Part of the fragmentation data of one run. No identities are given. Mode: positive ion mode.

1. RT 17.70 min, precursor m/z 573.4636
#m/e,Abundance (%)
59.063,15.4
88.113,1.5
102.128,0.8
413.260,2.3
415.264,4.3
440.383,0.6
453.183,6.4
513.198,2.7
538.480,2.4
573.462,100.0

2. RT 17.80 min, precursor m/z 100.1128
#m/e,Abundance (%)
55.057,100.0
83.087,84.4
100.113,98.6

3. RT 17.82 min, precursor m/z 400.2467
#m/e,Abundance (%)
88.113,100.0
400.249,50.6

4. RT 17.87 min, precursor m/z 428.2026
#m/e,Abundance (%)
88.113,99.9
100.113,23.0
102.128,75.0
367.871,4.4
383.330,5.4
428.197,100.0

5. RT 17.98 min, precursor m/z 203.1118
#m/e,Abundance (%)
82.999,98.8
101.009,84.8
111.004,4.3
125.021,4.1
143.020,13.7
143.055,100.0
161.065,7.0
203.113,36.1

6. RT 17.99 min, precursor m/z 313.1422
#m/e,Abundance (%)
91.055,79.8
121.027,4.0
149.023,100.0
205.086,33.0
239.068,4.8
296.190,4.3
313.142,45.2

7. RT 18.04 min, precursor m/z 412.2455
#m/e,Abundance (%)
83.084,5.7
88.114,9.5
100.113,68.1
274.930,2.9
313.171,9.3
325.185,7.0
351.990,3.3
352.019,3.3
412.250,100.0

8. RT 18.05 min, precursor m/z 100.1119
#m/e,Abundance (%)
53.042,4.0
55.058,100.0
83.087,77.4
100.114,87.8

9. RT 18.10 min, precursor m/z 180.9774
#m/e,Abundance (%)
61.068,78.0
79.075,9.9
98.976,12.8
102.970,20.4
103.112,29.2
105.033,4.4
121.122,100.0
122.985,8.6
123.077,5.7
139.046,4.0
139.085,10.1
152.060,5.3
180.980,48.4

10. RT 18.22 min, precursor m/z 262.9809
#m/e,Abundance (%)
82.999,42.7
101.009,54.6
104.993,12.7
143.018,27.2
143.055,100.0
203.077,33.4
203.112,80.1
262.980,29.0

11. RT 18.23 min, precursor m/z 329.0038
#m/e,Abundance (%)
88.115,6.4
98.984,100.0
174.992,48.6
176.989,30.8
180.972,7.0
250.997,14.5
252.995,43.1
270.146,6.7
329.005,97.1

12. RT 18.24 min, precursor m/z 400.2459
#m/e,Abundance (%)
74.101,4.1
88.113,100.0
256.962,13.1
257.968,13.7
338.967,13.7
339.972,42.5
400.248,54.0

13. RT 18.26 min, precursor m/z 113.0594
#m/e,Abundance (%)
53.009,31.6
56.962,57.3
59.061,25.0
69.051,9.0
71.016,61.0
84.998,100.0
85.077,46.7
95.061,89.9
96.050,21.3

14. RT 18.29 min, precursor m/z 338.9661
#m/e,Abundance (%)
98.976,24.0
154.931,4.9
158.996,38.6
159.033,16.1
174.941,4.8
180.975,8.1
216.988,6.9
218.921,6.2
219.017,17.8
219.054,25.6
256.965,60.6
279.062,4.2
279.076,9.8
338.963,100.0

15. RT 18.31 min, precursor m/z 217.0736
#m/e,Abundance (%)
54.988,6.3
71.953,4.0
88.113,4.9
98.975,100.0
114.917,7.6
139.002,4.3
155.071,6.8
156.932,5.0
157.017,60.9
158.014,7.4
173.079,7.5
217.072,5.1

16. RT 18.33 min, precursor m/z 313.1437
#m/e,Abundance (%)
91.055,80.0
149.023,100.0
205.085,32.1
239.069,4.5
313.141,51.4

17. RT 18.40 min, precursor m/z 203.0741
#m/e,Abundance (%)
82.999,90.0
101.009,68.1
143.018,10.5
143.055,100.0

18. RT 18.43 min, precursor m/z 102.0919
#m/e,Abundance (%)
60.047,100.0
60.084,60.6
102.092,55.0

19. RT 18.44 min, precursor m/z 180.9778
#m/e,Abundance (%)
61.068,92.5
77.039,11.0
79.081,23.2
98.976,16.7
102.968,12.8
103.111,18.5
105.034,11.5
121.122,100.0
139.054,8.8
139.086,26.4
140.004,15.4
152.063,20.7
163.089,19.0
180.978,74.6

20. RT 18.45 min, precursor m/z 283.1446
#m/e,Abundance (%)
102.969,100.0
114.962,26.1
154.102,4.4
161.042,4.4
162.988,35.1
163.026,76.7
171.022,10.7
178.898,4.2
182.083,5.8
196.147,8.3
223.047,21.6
223.083,28.9
227.089,6.8
264.952,4.1

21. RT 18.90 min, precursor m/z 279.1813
#m/e,Abundance (%)
98.976,100.0
149.023,9.8
159.032,83.6
201.046,8.5
219.053,13.3
219.089,23.6

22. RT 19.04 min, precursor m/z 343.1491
#m/e,Abundance (%)
88.112,27.4
105.034,9.7
163.074,33.5
178.890,11.7
194.926,19.9
222.883,17.4
223.006,15.2
223.042,9.8
238.917,19.2
256.164,40.3
260.952,16.5
280.926,22.0
282.974,100.0
326.165,13.2

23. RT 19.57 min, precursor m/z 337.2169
#m/e,Abundance (%)
59.063,6.8
84.083,5.3
98.976,7.1
172.944,4.6
194.091,5.5
214.953,6.2
216.948,100.0
236.141,9.6
254.149,20.9
256.966,10.5
277.004,14.2
279.091,20.3
295.206,6.5
337.219,67.9

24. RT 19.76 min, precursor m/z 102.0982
#m/e,Abundance (%)
60.047,100.0
60.084,54.3

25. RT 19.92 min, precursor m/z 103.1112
#m/e,Abundance (%)
58.071,5.3
60.047,100.0
60.083,69.2
61.050,86.0
61.067,23.8
61.087,70.1
86.063,4.3

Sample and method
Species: Rattus norvegicus
Study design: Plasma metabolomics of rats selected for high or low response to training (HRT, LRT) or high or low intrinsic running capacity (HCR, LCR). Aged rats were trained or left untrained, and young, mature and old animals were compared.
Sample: time: 106 week of age; method: RP LC-QTOF; sex: Female; material: plasma; treatment: untrained control; strain: high responder to training (HRT)
Title: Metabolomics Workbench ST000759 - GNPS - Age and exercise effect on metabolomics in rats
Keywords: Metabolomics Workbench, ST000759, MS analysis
